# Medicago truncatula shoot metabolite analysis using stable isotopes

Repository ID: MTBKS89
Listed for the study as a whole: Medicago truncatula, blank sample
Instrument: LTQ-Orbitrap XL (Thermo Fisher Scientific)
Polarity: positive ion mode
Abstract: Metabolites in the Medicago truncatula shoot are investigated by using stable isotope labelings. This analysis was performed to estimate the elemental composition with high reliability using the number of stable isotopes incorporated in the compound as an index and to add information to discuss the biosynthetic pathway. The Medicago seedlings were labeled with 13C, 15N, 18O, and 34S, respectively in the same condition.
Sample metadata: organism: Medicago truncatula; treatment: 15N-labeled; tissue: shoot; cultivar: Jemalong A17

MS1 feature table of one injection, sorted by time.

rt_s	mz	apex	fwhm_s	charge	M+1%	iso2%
1273	520.334	1.2e5	9	-	-	-
1275	209.153	6.0e5	9	-	-	-
1275	407.182	4.8e5	8	-	-	-
1275	409.176	4.4e5	8	1	22	-
1275	408.179	2.6e5	8	-	-	-
1275	437.202	2.4e5	9	-	-	-
1275	223.133	1.8e5	8	-	-	-
1275	492.209	1.6e5	9	1	26	-
1277	405.202	7.6e5	7	1	20	-
1277	393.176	5.8e5	9	1	20	-
1277	404.205	5.4e5	7	-	-	-
1277	403.208	3.8e5	7	-	-	-
1277	459.185	3.1e5	9	1	22	-
1277	387.202	2.6e5	11	-	-	-
1277	375.166	2.5e5	9	-	-	-
1277	415.158	1.9e5	7	-	-	-
1277	410.203	1.4e5	11	-	-	-
1277	407.169	1.4e5	11	-	-	-
1279	679.282	4.8e5	7	1	27	-
1279	413.221	2.4e5	11	-	-	-
1279	713.304	1.9e5	9	1	19	24
1279	696.309	1.9e5	7	1	23	-
1279	333.264	1.4e5	9	-	-	-
1280	389.143	6.6e5	8	1	14	-
1280	293.087	3.0e5	8	-	-	-
1280	311.098	2.8e5	8	-	-	-
1280	275.077	2.1e5	8	-	-	-
1280	353.150	1.5e5	8	-	-	-
1280	884.414	1.4e5	8	-	-	-
1282	107.384	6.3e5	9	-	-	-
1282	968.404	5.6e5	7	2	90	-
1282	439.197	5.1e5	9	1	24	-
1282	513.174	4.3e5	9	1	22	8
1282	151.112	4.1e5	9	1	10	-
1282	412.219	3.8e5	8	-	-	-
1282	167.143	3.5e5	9	1	13	-
1282	227.165	3.0e5	14	1	13	-
1282	107.496	2.9e5	9	-	-	-
1282	519.183	2.6e5	14	1	25	-
1282	858.399	2.3e5	7	1	43	-
1282	107.935	2.1e5	9	-	-	-
1282	551.248	1.9e5	12	1	23	-
1282	191.143	1.8e5	10	-	-	-
1282	987.375	1.8e5	10	1	63	-
1282	175.149	1.7e5	9	-	-	-
1282	528.130	1.7e5	12	-	-	-
1282	993.394	1.3e5	9	1	52	-
1282	863.354	1.3e5	7	-	-	-
1282	609.266	1.2e5	10	-	-	-
1282	545.182	1.2e5	12	1	21	-
1283	513.167	3.4e5	15	1	27	10
1283	328.062	3.2e5	9	1	16	-
1283	421.187	1.9e5	9	-	-	-
1283	209.150	1.7e5	7	-	-	-
1283	492.230	1.7e5	10	-	-	-
1283	209.159	1.5e5	7	-	-	-
1283	327.065	1.4e5	9	-	-	-
1283	529.138	1.4e5	12	1	24	-
1283	550.251	1.4e5	10	-	-	-
1283	492.222	1.2e5	12	-	-	-
1283	209.162	1.2e5	9	-	-	-
1283	492.275	1.2e5	7	-	-	-
1285	231.100	7.5e5	11	1	11	-
1285	230.103	4.0e5	11	1	10	21
1285	559.171	1.7e5	15	1	26	-
1285	663.251	1.6e5	11	1	27	-
1285	492.259	1.3e5	12	-	-	-
1287	698.288	2.1e5	11	-	-	-
1287	658.235	1.4e5	7	-	-	-
1287	453.234	1.2e5	13	1	33	-
1289	277.600	4.8e5	15	2	25	-
1289	431.156	3.1e5	9	1	18	-
1289	826.372	2.7e5	9	1	35	-
1289	448.182	2.6e5	9	1	23	-
1289	266.091	2.1e5	7	-	-	-
1289	546.209	1.7e5	9	-	-	-
1289	831.327	1.6e5	9	-	-	-
1289	549.200	1.4e5	9	-	-	-
1289	424.150	1.3e5	9	2	34	-
1291	357.116	6.1e5	19	1	17	-
1291	219.100	3.7e5	9	-	-	-
1291	383.207	2.8e5	9	1	20	-
1291	218.103	2.1e5	9	-	-	-
1291	535.145	1.4e5	7	1	27	-
1291	363.166	1.3e5	13	-	-	-
1291	398.203	1.3e5	11	-	-	-
1293	377.220	7.5e5	9	1	16	-
1293	376.223	1.7e5	9	-	-	-
1293	540.245	1.3e5	7	1	24	-
1294	216.065	6.6e5	10	2	20	-
1294	576.266	4.2e5	10	1	26	-
1294	438.234	3.1e5	10	1	24	-
1294	559.239	2.7e5	10	1	25	-
1294	523.146	1.9e5	9	1	27	-
1294	431.123	1.9e5	10	-	-	-
1294	357.155	1.5e5	10	-	-	-
1294	884.414	1.2e5	9	1	49	-
1294	127.112	1.2e5	10	-	-	-
1296	397.186	5.1e5	10	1	22	-
1296	231.050	3.1e5	10	1	11	-
1296	581.221	1.8e5	10	-	-	-
1296	319.610	1.5e5	8	-	-	-
1296	105.018	1.3e5	10	-	-	-
1296	889.349	1.2e5	10	1	43	-
1298	323.088	2.5e5	10	1	16	26
1298	433.135	2.1e5	8	-	-	-
1298	187.044	1.8e5	10	-	-	-
1298	450.161	1.7e5	8	-	-	-
1298	536.271	1.2e5	10	-	-	-
1300	274.069	6.6e5	10	1	12	-
1300	175.039	2.4e5	10	2	24	-
1300	104.034	2.2e5	10	-	-	-
1300	234.076	1.7e5	16	-	-	-
1300	166.034	1.3e5	17	-	-	-
1300	317.124	1.2e5	10	-	-	-
1302	495.185	3.3e5	14	1	25	-
1302	256.078	1.6e5	12	2	17	-
1302	455.192	1.2e5	14	1	26	-
1302	623.125	1.2e5	8	-	-	-
1304	365.085	4.5e5	8	1	17	-
1304	211.542	4.3e5	8	2	19	-
1304	490.229	4.1e5	12	1	19	-
1304	207.138	3.3e5	16	1	16	-
1304	438.198	1.2e5	8	-	-	-
1306	457.208	6.3e5	8	1	25	-
1306	469.265	5.7e5	8	1	22	-
1306	475.218	4.9e5	8	1	27	-
1306	629.243	4.8e5	8	1	33	-
1306	556.261	3.4e5	10	1	27	-
1306	521.224	3.0e5	10	-	-	-
1306	307.212	1.8e5	8	-	-	-
1306	539.234	1.8e5	10	-	-	-
1306	561.216	1.7e5	10	-	-	-
1306	439.197	1.5e5	8	-	-	-
1306	323.107	1.4e5	8	-	-	-
1308	681.278	4.9e5	12	1	21	24
1308	349.150	4.4e5	10	1	15	-
1308	384.187	4.1e5	10	-	-	-
1308	389.142	2.6e5	10	-	-	-
1308	682.272	1.5e5	12	-	-	-
1308	500.196	1.4e5	8	-	-	-
1308	685.265	1.4e5	14	1	40	-
1308	558.277	1.4e5	8	-	-	-
1308	367.160	1.3e5	10	-	-	-
1308	541.250	1.3e5	10	-	-	-
1308	436.182	1.3e5	10	-	-	-
1310	468.245	4.3e5	9	1	18	-
1310	289.165	4.1e5	9	1	17	-
1310	275.066	1.6e5	11	-	-	-
1310	381.249	1.6e5	13	1	27	-
1310	526.219	1.5e5	9	1	55	48
1310	175.538	1.4e5	9	-	-	-
1310	431.156	1.3e5	8	-	-	-
1310	448.182	1.3e5	8	-	-	-
1310	166.532	1.3e5	10	2	18	-
1310	135.042	1.2e5	11	-	-	-
1312	423.163	5.3e5	10	1	22	-
1312	514.219	4.2e5	8	1	52	55
1312	439.128	3.5e5	10	-	-	-
1312	186.957	3.0e5	10	-	-	-
1312	517.210	2.7e5	9	1	28	-
1312	401.181	2.5e5	10	-	-	-
1312	158.962	2.3e5	10	-	-	-
1312	402.140	2.1e5	10	-	-	-
1312	506.224	1.6e5	9	-	-	-
1312	485.134	1.3e5	10	-	-	-
1312	471.187	1.3e5	10	1	30	-
1312	403.137	1.3e5	10	-	-	-
1312	653.257	1.2e5	8	-	-	-
1314	342.213	5.4e5	8	1	17	-
1314	163.133	3.3e5	12	1	10	-
1316	364.197	8.3e5	10	1	17	10
1316	369.153	4.6e5	10	1	19	-
1316	167.107	2.4e5	18	-	-	-
1316	185.117	2.2e5	8	1	13	-
1316	213.576	1.5e5	10	-	-	-
1318	339.150	5.4e5	8	1	17	-
1318	183.078	4.2e5	8	-	-	-
1318	182.081	4.0e5	10	-	-	-
1318	417.119	3.4e5	8	1	24	-
1318	338.153	3.3e5	8	1	20	28
1318	345.121	2.6e5	8	-	-	-
1318	651.267	2.5e5	8	1	20	-
1318	305.128	2.2e5	8	-	-	-
1318	343.127	2.2e5	8	-	-	-
1318	303.134	2.0e5	10	-	-	-
1318	333.167	1.6e5	8	-	-	-
1318	304.131	1.6e5	8	-	-	-
1318	344.124	1.5e5	10	-	-	-
1318	337.156	1.3e5	8	-	-	-
1320	572.189	3.2e5	8	1	25	32
1320	575.179	2.6e5	8	1	25	-
1320	296.090	1.6e5	10	-	-	-
1322	469.265	3.1e5	10	-	-	-
1322	406.148	2.1e5	8	-	-	-
1322	376.179	1.9e5	10	-	-	-
1322	512.204	1.4e5	10	1	42	37
1322	405.151	1.3e5	8	-	-	-
1323	318.192	1.3e5	23	1	17	-
1323	374.145	1.3e5	10	-	-	-
